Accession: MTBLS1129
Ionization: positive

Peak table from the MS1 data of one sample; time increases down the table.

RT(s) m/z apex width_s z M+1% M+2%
214 657.675 6.1e3 2 - - -
214 594.542 3.0e4 2 2 39 -
214 594.290 2.3e4 2 2 93 -
214 792.051 1.6e4 2 3 128 -
214 786.729 9.3e3 2 3 128 -
214 643.406 3.7e4 2 2 52 -
214 643.904 2.0e4 2 2 41 -
214 645.883 1.4e4 2 2 57 -
214 436.597 8.5e3 2 - - -
214 434.953 7.4e3 2 - - -
215 429.277 7.9e3 2 - - -
216 695.882 5.6e4 2 2 78 -
216 476.908 3.5e4 2 3 67 -
216 665.420 3.2e4 2 2 65 -
216 706.874 2.5e4 2 2 86 -
216 714.853 2.4e4 2 - - -
216 613.344 1.8e4 2 2 65 -
216 667.897 1.5e4 2 2 57 -
216 449.627 1.1e4 2 3 63 -
216 451.276 1.1e4 2 3 58 -
216 443.950 9.5e3 2 3 63 -
216 725.846 6.9e3 2 2 78 -
216 445.600 6.4e3 2 3 58 -
216 489.555 6.2e3 2 3 84 -
216 733.829 6.3e3 2 1 51 -
217 687.433 2.9e4 2 2 68 -
217 464.300 1.5e4 2 3 70 -
217 465.951 1.4e4 2 3 70 -
217 149.059 1.3e4 3 - - -
217 689.909 1.2e4 2 2 69 -
217 234.081 1.2e4 2 - - -
217 458.625 1.0e4 2 3 73 -
217 118.065 1.0e4 83 - - -
217 460.277 6.2e3 2 3 71 -
217 199.129 6.2e3 1 - - -
218 706.221 8.3e3 3 - - -
218 706.420 6.3e3 3 - - -
218 646.575 1.7e4 2 2 40 -
218 646.324 1.1e4 3 2 107 -
218 706.211 9.3e3 3 - - -
